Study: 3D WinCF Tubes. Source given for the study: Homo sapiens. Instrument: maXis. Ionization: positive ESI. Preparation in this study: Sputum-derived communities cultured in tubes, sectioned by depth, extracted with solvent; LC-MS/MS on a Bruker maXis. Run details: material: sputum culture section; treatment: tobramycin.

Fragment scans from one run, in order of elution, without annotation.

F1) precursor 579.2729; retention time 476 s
94.075:15
159.068:14
164.114:16
172.096:15
195.002:14
258.223:14
279.125:14
352.174:17
561.271:42
579.270:100

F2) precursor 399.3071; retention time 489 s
119.083:14
124.997:14
130.052:14
163.018:14
184.068:45
264.269:53
311.289:19
341.409:13
352.767:14
399.307:100

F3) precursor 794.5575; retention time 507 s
86.091:18
184.070:100
535.439:51
605.557:51
613.485:40
617.518:40
618.502:19
635.528:27
636.527:22
737.476:33

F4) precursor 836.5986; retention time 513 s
124.994:6
184.071:100
185.072:8
575.514:12
576.505:13
577.521:7
718.491:7
818.586:7
832.578:9
836.604:17

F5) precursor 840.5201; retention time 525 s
146.982:10
184.070:100
185.075:11
443.951:8
577.528:13
653.545:9
778.604:14
782.571:10
783.570:11
837.653:15

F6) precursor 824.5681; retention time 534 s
184.070:100
185.069:21
264.267:15
626.586:11
630.613:14
642.507:10
699.469:10
734.556:14
756.541:10
824.572:13

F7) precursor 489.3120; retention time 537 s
149.068:9
161.130:10
184.069:17
185.047:9
190.045:9
191.135:9
201.051:10
307.107:11
447.332:11
489.310:100

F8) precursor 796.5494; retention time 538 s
146.979:16
162.952:18
184.070:100
185.077:29
613.481:18
614.482:24
737.473:58
737.525:21
738.483:16
796.554:56

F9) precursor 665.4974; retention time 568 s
184.069:19
264.269:19
313.271:21
326.300:15
495.259:24
523.467:38
524.497:32
525.507:26
648.616:16
665.492:100

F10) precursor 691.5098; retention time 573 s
147.111:19
184.069:85
185.070:21
279.171:20
549.484:28
551.512:21
552.534:61
553.546:22
689.496:31
691.510:100

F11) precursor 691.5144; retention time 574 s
121.094:12
125.123:13
184.070:100
549.493:13
551.493:15
552.535:26
688.467:20
689.436:14
689.498:24
691.508:96

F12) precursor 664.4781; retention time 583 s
203.121:39
268.259:21
351.248:24
451.300:24
523.464:49
524.499:100
525.499:26
577.569:20
607.400:33
662.473:32

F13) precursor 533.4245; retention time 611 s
107.085:20
154.079:18
206.089:17
264.321:16
282.273:25
378.291:37
378.358:16
491.381:100
492.379:41
533.426:63

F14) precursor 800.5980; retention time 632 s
115.074:15
120.965:15
144.072:21
155.104:18
184.071:100
185.072:23
661.613:24
798.568:19
798.631:17
798.675:15

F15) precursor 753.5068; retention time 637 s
101.067:21
144.075:6
146.981:13
170.161:7
184.071:100
293.208:6
571.447:6
695.472:8
697.530:6
751.652:7

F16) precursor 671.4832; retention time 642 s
119.083:22
129.090:18
157.148:17
294.212:16
335.221:21
423.302:15
533.435:18
602.469:15
629.021:15
671.488:100

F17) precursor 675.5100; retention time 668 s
153.085:17
184.072:21
196.984:19
219.209:19
281.222:19
335.215:27
395.339:18
672.467:20
673.504:41
675.516:100

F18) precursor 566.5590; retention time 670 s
264.266:93
281.293:28
282.280:100
283.280:34
299.306:38
310.308:99
311.310:29
328.344:26
429.324:32
564.516:26

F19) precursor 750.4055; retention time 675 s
97.098:17
141.131:14
184.069:30
469.272:16
605.552:13
620.544:13
709.382:100
710.384:36
711.374:42
747.493:16

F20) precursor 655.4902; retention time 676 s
133.080:11
144.082:12
158.960:12
166.125:12
323.145:11
588.528:13
589.564:10
653.475:19
653.520:14
655.487:100

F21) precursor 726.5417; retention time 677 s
86.094:37
95.083:40
119.080:100
497.309:61
542.490:49
543.498:88
544.491:43
666.480:60
667.495:42
723.655:53

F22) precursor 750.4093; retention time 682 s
125.004:5
184.071:7
605.550:5
615.497:5
709.380:100
710.385:32
711.383:48
712.385:19
713.390:5
747.508:5

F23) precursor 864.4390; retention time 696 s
119.082:15
120.085:12
157.101:13
239.105:12
427.242:16
428.245:22
429.249:20
430.246:15
806.548:15
864.442:100

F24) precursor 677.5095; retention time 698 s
121.098:18
149.112:16
221.754:18
311.285:18
435.276:23
572.465:18
591.477:18
659.504:18
674.500:18
677.508:100

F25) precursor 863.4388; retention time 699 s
119.082:63
120.084:37
124.082:14
168.991:13
237.092:16
271.967:15
414.222:22
415.213:33
427.253:36
863.438:100

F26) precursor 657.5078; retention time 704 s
102.075:17
194.190:14
326.284:13
376.260:13
476.416:13
478.105:16
602.507:16
655.519:19
655.573:13
657.506:100

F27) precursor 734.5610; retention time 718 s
120.964:25
184.072:100
184.220:12
210.052:14
278.248:12
299.194:12
367.327:12
392.391:14
465.357:27
575.506:14

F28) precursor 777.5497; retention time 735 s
144.110:16
146.979:37
272.181:16
497.301:16
575.494:22
598.493:26
721.475:25
722.461:37
775.690:20
777.546:100

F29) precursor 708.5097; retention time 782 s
495.267:56
496.273:30
551.327:88
552.331:46
607.387:100
608.397:37
609.396:16
663.450:83
664.455:40
665.454:12

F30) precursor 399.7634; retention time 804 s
162.937:15
184.072:100
194.935:17
221.064:14
258.009:17
298.112:14
304.111:17
310.184:24
339.226:19
379.752:14

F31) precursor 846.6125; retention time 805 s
145.045:21
184.069:100
193.077:17
265.237:16
319.339:16
335.135:14
337.147:14
577.531:19
661.612:19
662.601:20
